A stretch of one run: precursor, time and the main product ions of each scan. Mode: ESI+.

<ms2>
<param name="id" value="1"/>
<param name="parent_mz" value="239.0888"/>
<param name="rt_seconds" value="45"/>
<masses>89.059 97.098 97.969 182.940 185.929 186.935 189.945 193.039 202.925 210.998 214.936 221.108 221.879 232.938 234.948 239.087</masses>
<heights>9 8 14 13 7 7 13 7 11 6 18 9 10 11 10 100</heights>
</ms2>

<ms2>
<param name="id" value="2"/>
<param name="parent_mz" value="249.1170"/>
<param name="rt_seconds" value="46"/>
<masses>124.990 125.033 145.012 157.015 161.017 163.028 172.051 181.036 189.045 191.865 205.094 207.055 209.866 224.009 225.058 227.102 249.117</masses>
<heights>10 7 7 3 5 16 8 9 8 3 6 24 3 9 10 11 100</heights>
</ms2>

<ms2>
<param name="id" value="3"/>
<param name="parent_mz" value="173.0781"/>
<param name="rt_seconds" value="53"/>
<masses>91.052 111.044 125.988 130.968 149.940 149.962 150.016 150.976 173.080</masses>
<heights>7 9 5 9 7 11 22 9 100</heights>
</ms2>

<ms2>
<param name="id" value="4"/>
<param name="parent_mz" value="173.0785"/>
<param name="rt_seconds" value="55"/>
<masses>78.948 84.961 99.984 110.978 125.960 130.967 131.997 143.997 148.984 149.944 150.014 150.064 151.018 154.966 173.076</masses>
<heights>8 26 7 7 6 9 7 4 9 8 48 10 10 7 100</heights>
</ms2>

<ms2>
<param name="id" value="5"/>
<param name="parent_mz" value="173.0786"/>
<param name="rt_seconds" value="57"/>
<masses>84.960 102.971 122.018 141.070 142.984 144.993 150.011 154.964 155.101 173.079</masses>
<heights>22 6 6 7 11 10 10 4 7 100</heights>
</ms2>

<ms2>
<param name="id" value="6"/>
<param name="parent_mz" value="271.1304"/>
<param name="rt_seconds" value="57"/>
<masses>153.009 157.042 163.027 174.897 181.040 207.049 213.868 233.064 249.122 251.088 256.935 265.045 269.170 271.131</masses>
<heights>9 7 6 4 16 10 5 12 5 9 9 8 4 100</heights>
</ms2>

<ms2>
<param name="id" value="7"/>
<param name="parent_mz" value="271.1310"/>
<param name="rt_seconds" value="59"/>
<masses>89.062 138.046 139.051 163.029 169.922 174.069 182.037 188.097 202.115 205.047 207.053 233.075 247.235 271.127</masses>
<heights>8 8 7 17 7 5 9 8 7 11 25 16 7 100</heights>
</ms2>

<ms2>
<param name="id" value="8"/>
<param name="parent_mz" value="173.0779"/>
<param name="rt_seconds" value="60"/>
<masses>84.955 88.042 90.902 98.998 112.995 128.053 131.010 137.058 142.980 150.015 151.026 156.957 173.077</masses>
<heights>7 9 8 10 8 10 6 13 8 37 12 9 100</heights>
</ms2>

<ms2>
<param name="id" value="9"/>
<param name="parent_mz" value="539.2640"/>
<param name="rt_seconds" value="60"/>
<masses>217.101 231.914 233.930 340.828 346.929 409.953 412.341 424.087 429.907 430.786 437.253 438.837 442.734 443.730 461.874 463.229 472.387 481.259 483.259 494.442 495.254 498.489 504.794 507.512 519.494 537.599 537.729 539.266</masses>
<heights>2 2 1 1 1 2 3 2 2 1 2 2 1 2 2 2 2 13 2 2 1 4 2 3 2 2 1 100</heights>
</ms2>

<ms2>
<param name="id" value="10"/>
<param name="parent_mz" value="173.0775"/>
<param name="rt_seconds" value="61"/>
<masses>84.960 87.045 102.948 109.102 112.955 122.019 131.936 149.939 150.013 155.099 168.024 173.079</masses>
<heights>30 15 9 10 6 19 14 18 19 6 10 100</heights>
</ms2>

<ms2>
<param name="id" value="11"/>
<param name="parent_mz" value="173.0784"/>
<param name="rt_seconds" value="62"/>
<masses>84.960 102.970 120.984 125.993 127.951 130.962 131.999 133.979 139.053 143.996 150.014 153.007 153.959 173.078</masses>
<heights>27 8 10 8 15 10 10 8 13 12 54 6 7 100</heights>
</ms2>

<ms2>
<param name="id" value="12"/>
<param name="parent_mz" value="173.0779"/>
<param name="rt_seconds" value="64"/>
<masses>84.950 102.974 122.018 125.987 131.974 133.924 138.989 148.977 150.013 153.957 157.955 170.965 173.080</masses>
<heights>10 9 4 8 6 7 5 9 19 8 8 9 100</heights>
</ms2>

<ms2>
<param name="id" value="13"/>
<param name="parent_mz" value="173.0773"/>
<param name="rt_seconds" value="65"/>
<masses>84.957 86.991 88.013 101.939 102.969 130.059 131.008 131.928 132.003 132.968 136.929 142.986 144.926 144.985 148.976 150.012 150.065 150.982 153.979 157.087 167.949 173.079</masses>
<heights>9 4 5 5 10 7 7 4 4 7 6 7 5 5 4 32 4 8 5 11 5 100</heights>
</ms2>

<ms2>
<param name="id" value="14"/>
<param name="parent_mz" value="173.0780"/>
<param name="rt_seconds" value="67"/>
<masses>84.959 95.885 102.970 120.978 132.063 143.993 144.985 148.979 149.936 150.013 156.114 165.967 173.076</masses>
<heights>18 9 12 8 7 11 9 7 9 28 6 8 100</heights>
</ms2>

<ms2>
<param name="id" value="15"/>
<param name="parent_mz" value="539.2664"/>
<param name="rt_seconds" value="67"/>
<masses>140.081 203.116 206.121 220.928 237.131 237.943 261.130 275.894 310.901 328.151 378.890 384.851 387.671 390.880 415.845 422.810 439.724 465.739 481.262 482.261 491.914 493.230 518.489 521.815 533.007 537.246 537.401 539.266</masses>
<heights>1 1 1 1 1 2 1 1 1 1 1 2 1 1 1 1 1 1 17 3 1 2 1 1 1 1 1 100</heights>
</ms2>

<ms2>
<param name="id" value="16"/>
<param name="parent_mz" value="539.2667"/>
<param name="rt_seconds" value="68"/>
<masses>89.059 187.049 232.084 294.142 307.324 322.889 351.986 364.175 373.033 387.895 389.179 402.870 411.794 417.215 437.227 442.485 457.674 467.856 468.549 469.818 472.300 481.220 481.259 482.264 495.240 498.471 507.493 539.267</masses>
<heights>1 1 1 1 1 1 1 1 2 1 1 1 1 1 1 1 1 1 1 1 1 1 12 5 1 1 2 100</heights>
</ms2>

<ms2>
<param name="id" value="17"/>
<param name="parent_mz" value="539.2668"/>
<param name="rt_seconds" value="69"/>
<masses>105.043 171.138 246.938 259.008 264.916 265.267 287.342 287.883 301.133 421.850 462.827 465.919 471.092 480.111 481.261 482.265 482.761 483.268 483.817 484.262 498.495 505.300 507.493 510.334 537.263 537.376 537.402 539.266</masses>
<heights>1 1 1 1 1 1 1 1 2 1 1 1 1 1 16 6 1 1 1 2 1 1 1 2 1 1 1 100</heights>
</ms2>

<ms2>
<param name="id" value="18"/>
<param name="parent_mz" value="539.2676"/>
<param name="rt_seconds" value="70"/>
<masses>111.978 131.069 152.945 177.048 248.932 320.826 356.161 370.809 378.255 393.821 403.801 421.781 436.798 437.804 442.759 444.214 444.842 448.867 453.954 481.265 482.267 483.270 493.145 503.806 507.489 518.414 536.630 539.267</masses>
<heights>1 2 1 1 1 1 1 1 3 3 1 1 1 1 1 2 2 1 1 16 5 5 1 1 2 2 1 100</heights>
</ms2>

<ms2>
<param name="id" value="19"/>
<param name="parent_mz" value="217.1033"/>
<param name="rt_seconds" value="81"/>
<masses>100.995 146.993 162.108 173.078 192.811 193.200 205.942 215.080 217.106</masses>
<heights>13 13 16 8 6 10 10 7 100</heights>
</ms2>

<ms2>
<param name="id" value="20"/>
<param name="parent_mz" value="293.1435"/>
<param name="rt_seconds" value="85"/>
<masses>115.957 144.076 157.918 161.065 165.814 181.040 183.076 184.941 189.039 193.063 207.049 208.047 213.039 217.070 225.068 237.108 245.085 249.116 249.175 251.033 251.080 272.128 273.894 274.977 277.086 284.912 290.903 293.144</masses>
<heights>11 10 11 3 5 14 12 8 7 9 21 7 10 8 8 8 8 10 11 5 24 7 12 8 25 8 10 100</heights>
</ms2>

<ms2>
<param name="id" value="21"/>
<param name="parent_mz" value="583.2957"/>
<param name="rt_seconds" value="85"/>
<masses>131.068 135.976 172.123 239.110 246.930 275.105 364.152 364.762 399.269 407.295 431.242 438.755 471.859 484.160 495.229 525.288 529.303 531.510 540.277 541.727 543.272 547.757 565.167 566.203 580.358 581.163 581.291 583.292</masses>
<heights>2 3 2 2 1 1 2 3 2 2 2 2 2 2 1 9 1 2 3 1 1 2 1 1 1 1 2 100</heights>
</ms2>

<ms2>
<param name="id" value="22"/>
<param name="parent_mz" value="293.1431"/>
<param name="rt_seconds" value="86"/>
<masses>100.992 145.017 148.056 150.095 161.066 162.924 163.029 169.044 170.913 171.128 176.985 181.031 205.096 207.057 211.047 214.931 218.101 221.064 230.101 233.075 237.875 251.081 260.915 266.901 268.036 271.134 291.104 293.143</masses>
<heights>5 20 6 8 9 4 19 5 4 3 8 11 7 16 5 5 6 3 3 7 5 39 4 7 3 5 6 100</heights>
</ms2>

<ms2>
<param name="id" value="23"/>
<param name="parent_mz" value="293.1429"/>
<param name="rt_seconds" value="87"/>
<masses>84.963 111.040 141.060 145.019 157.051 160.035 163.025 167.078 172.903 174.030 174.076 174.899 181.034 184.075 189.037 197.932 202.108 207.050 221.051 225.063 251.029 251.082 251.965 271.129 277.101 278.095 286.920 293.144</masses>
<heights>10 9 9 11 14 9 22 6 5 5 7 6 12 7 8 10 9 31 6 13 7 28 5 6 5 5 9 100</heights>
</ms2>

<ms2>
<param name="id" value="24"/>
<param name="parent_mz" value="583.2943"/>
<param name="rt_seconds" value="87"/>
<masses>133.076 195.065 303.138 321.363 362.188 363.162 377.791 393.215 408.193 419.218 437.248 443.871 451.215 479.344 481.292 489.225 492.194 509.761 513.940 525.277 526.285 529.625 539.268 540.156 547.321 560.330 579.155 583.294</masses>
<heights>2 1 2 2 2 1 2 3 2 2 2 1 2 2 1 4 2 1 2 7 1 2 2 1 1 1 1 100</heights>
</ms2>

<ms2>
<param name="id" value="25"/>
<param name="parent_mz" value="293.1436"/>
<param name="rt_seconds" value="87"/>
<masses>133.017 143.002 144.079 145.017 146.096 148.058 163.031 164.963 171.068 175.065 181.045 187.029 189.037 195.069 205.037 207.053 215.064 225.063 230.104 233.067 249.068 249.119 251.077 253.127 264.917 274.069 277.093 293.142</masses>
<heights>8 11 14 45 14 11 30 13 10 8 19 9 9 9 10 17 9 12 11 19 9 15 56 10 13 13 26 100</heights>
</ms2>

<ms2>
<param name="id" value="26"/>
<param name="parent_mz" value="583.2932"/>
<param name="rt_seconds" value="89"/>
<masses>134.085 221.898 222.905 225.067 275.110 276.116 336.374 363.159 408.177 412.807 462.837 468.956 469.759 503.867 508.277 521.831 523.267 525.291 526.288 527.289 537.729 539.270 540.905 541.728 546.074 568.953 581.481 583.294</masses>
<heights>1 1 1 1 1 1 2 1 1 1 1 1 2 1 1 1 1 3 3 2 1 1 1 1 2 1 1 100</heights>
</ms2>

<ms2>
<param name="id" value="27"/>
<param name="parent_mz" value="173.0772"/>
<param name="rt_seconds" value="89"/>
<masses>84.958 97.988 116.003 120.980 122.020 130.965 134.017 136.070 138.066 138.131 141.073 145.073 147.070 148.977 150.012 150.077 154.083 154.949 154.970 154.994 155.107 156.961 157.953 161.055 161.082 162.007 167.027 173.078</masses>
<heights>11 12 9 8 14 7 11 14 6 9 12 38 9 10 8 12 10 11 10 6 8 9 6 14 27 10 14 100</heights>
</ms2>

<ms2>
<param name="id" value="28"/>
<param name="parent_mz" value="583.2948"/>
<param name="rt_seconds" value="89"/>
<masses>84.081 116.961 245.121 261.133 270.921 278.150 297.824 320.150 358.861 407.834 408.009 415.715 456.790 457.755 469.099 485.815 486.750 496.758 500.777 501.289 524.153 525.286 526.296 539.270 542.771 578.432 581.284 583.290</masses>
<heights>1 1 1 1 2 2 1 1 1 2 2 2 1 2 1 1 2 1 1 1 2 12 4 1 3 1 1 100</heights>
</ms2>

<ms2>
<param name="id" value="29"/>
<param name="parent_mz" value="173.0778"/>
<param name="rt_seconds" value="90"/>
<masses>84.956 88.016 90.951 97.993 118.936 132.002 136.068 138.003 142.987 145.035 145.076 148.964 149.938 150.012 150.079 151.080 154.075 156.138 159.079 162.039 170.084 173.077</masses>
<heights>8 9 6 10 5 7 10 7 9 4 48 8 23 19 10 10 11 14 8 9 4 100</heights>
</ms2>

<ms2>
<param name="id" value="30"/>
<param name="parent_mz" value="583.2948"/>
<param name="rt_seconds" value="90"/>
<masses>103.041 243.120 261.127 267.112 275.112 357.874 390.857 394.707 407.200 412.847 426.701 436.080 448.212 458.703 470.721 481.225 481.269 506.888 517.313 525.290 527.295 532.411 536.647 563.309 567.184 580.395 580.777 583.295</masses>
<heights>2 1 2 2 1 2 1 2 2 2 2 2 1 2 2 1 1 2 2 23 2 1 1 2 2 2 1 100</heights>
</ms2>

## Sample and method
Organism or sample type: Homo sapiens
Instrument: maXis
Method: maXis QTOF LC-MS
Treatment: diet with more than 30 types of plants
Study: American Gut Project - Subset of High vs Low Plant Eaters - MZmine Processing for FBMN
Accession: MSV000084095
